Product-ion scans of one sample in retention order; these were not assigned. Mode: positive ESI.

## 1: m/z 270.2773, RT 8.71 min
149.9039 : 7; 158.1205 : 7; 189.1563 : 6; 225.1191 : 5; 247.2358 : 5; 270.2772 : 100

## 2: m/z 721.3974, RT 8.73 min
193.0827 : 2; 198.9760 : 2; 221.1416 : 1; 314.8467 : 1; 367.1271 : 1; 425.3442 : 2; 445.1695 : 2; 490.3219 : 2; 507.3304 : 3; 562.4056 : 2; 609.2822 : 4; 609.3373 : 2; 610.2811 : 5; 611.2929 : 2; 685.4633 : 2; 700.4642 : 2; 703.5966 : 2; 721.4039 : 100

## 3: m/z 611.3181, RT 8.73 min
267.1457 : 8; 278.1376 : 8; 299.1213 : 8; 429.3144 : 9; 437.2290 : 9; 463.2121 : 13; 497.2085 : 7; 538.2961 : 9; 539.2963 : 15; 550.2515 : 15; 551.2707 : 10; 569.3259 : 7; 570.3145 : 11; 582.2932 : 10; 583.2880 : 14; 609.2745 : 18; 609.3597 : 11; 611.3255 : 100

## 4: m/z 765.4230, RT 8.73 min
139.1064 : 8; 170.0318 : 11; 170.9777 : 8; 227.0975 : 9; 247.2047 : 10; 288.9213 : 8; 301.2171 : 12; 311.9259 : 8; 331.2175 : 8; 357.1660 : 7; 373.8963 : 7; 466.5248 : 7; 489.8769 : 8; 612.2823 : 10; 621.9033 : 9; 679.3275 : 9; 733.3734 : 8; 765.4320 : 100

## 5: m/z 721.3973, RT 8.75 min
134.0869 : 2; 170.9907 : 3; 213.0019 : 3; 235.1668 : 2; 301.2074 : 2; 311.2654 : 3; 317.2526 : 2; 460.0818 : 3; 469.2714 : 2; 507.3323 : 3; 570.8240 : 3; 583.3166 : 3; 583.3646 : 3; 609.2722 : 3; 609.3157 : 3; 609.3292 : 4; 704.7690 : 3; 721.4040 : 100

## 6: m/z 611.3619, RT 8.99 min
106.9500 : 7; 142.9350 : 7; 158.9691 : 12; 162.9368 : 8; 226.9476 : 11; 395.7814 : 7; 402.2576 : 8; 419.2777 : 30; 420.2783 : 12; 431.2505 : 9; 459.2668 : 8; 499.2411 : 29; 500.2452 : 15; 501.2582 : 13; 502.2603 : 7; 555.3246 : 8; 561.3111 : 8; 611.3682 : 100

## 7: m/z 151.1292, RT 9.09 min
91.0575 : 11; 107.0721 : 8; 119.0727 : 8; 120.0801 : 14; 121.0873 : 9; 123.0978 : 8; 132.0797 : 7; 133.0835 : 10; 134.0970 : 42; 135.1032 : 89; 136.1059 : 23; 149.0227 : 9; 151.1300 : 100

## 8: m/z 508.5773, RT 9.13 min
142.0556 : 8; 243.1249 : 11; 247.1070 : 9; 256.3045 : 8; 271.1348 : 8; 306.8899 : 7; 318.7849 : 8; 327.1938 : 10; 357.8088 : 8; 437.2629 : 10; 440.1476 : 9; 468.1841 : 7; 471.3806 : 7; 482.3019 : 9; 505.3137 : 7; 506.3363 : 8; 506.4841 : 8; 508.5777 : 100

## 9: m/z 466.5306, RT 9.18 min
111.0472 : 7; 158.9700 : 9; 194.9508 : 9; 205.1970 : 7; 226.9501 : 7; 242.2757 : 11; 332.1775 : 6; 383.2277 : 7; 389.8640 : 9; 396.9061 : 6; 429.0126 : 9; 450.4966 : 7; 463.2819 : 12; 463.7709 : 7; 463.8080 : 11; 464.5083 : 7; 464.8318 : 8; 466.5335 : 100

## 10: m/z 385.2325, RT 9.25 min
107.9628 : 6; 205.1969 : 7; 221.1351 : 7; 232.9800 : 7; 273.0456 : 8; 287.1237 : 6; 295.1855 : 6; 301.8702 : 6; 315.2329 : 14; 316.2318 : 7; 320.8620 : 12; 325.2493 : 6; 340.3265 : 6; 353.6724 : 10; 382.3052 : 9; 382.3514 : 7; 383.2087 : 13; 385.2332 : 100

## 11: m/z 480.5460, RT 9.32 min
123.0451 : 4; 197.1522 : 3; 240.2661 : 4; 253.1410 : 3; 254.2759 : 3; 273.7334 : 4; 278.8943 : 3; 302.9189 : 4; 367.1111 : 3; 396.1410 : 4; 413.1469 : 3; 441.2989 : 6; 445.2735 : 3; 475.9441 : 4; 477.3565 : 3; 478.2373 : 4; 478.5289 : 3; 480.5504 : 100

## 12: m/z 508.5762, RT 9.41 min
128.1478 : 5; 163.9743 : 6; 210.1179 : 7; 222.1273 : 6; 226.9482 : 5; 243.9415 : 5; 254.2945 : 5; 270.3116 : 7; 276.8733 : 5; 336.2554 : 7; 337.2049 : 7; 372.9717 : 5; 373.9063 : 7; 445.4071 : 5; 453.8940 : 5; 505.2928 : 7; 505.8164 : 6; 508.5775 : 100

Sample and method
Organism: Cyanobacteria
Mass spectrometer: maXis
Study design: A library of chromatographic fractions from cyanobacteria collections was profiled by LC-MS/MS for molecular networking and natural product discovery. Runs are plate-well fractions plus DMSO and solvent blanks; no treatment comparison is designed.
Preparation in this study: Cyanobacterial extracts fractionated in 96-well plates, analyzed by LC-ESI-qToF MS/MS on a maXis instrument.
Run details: method: LC-ESI-qToF MS/MS, maXis
Project: Cyanobacteria
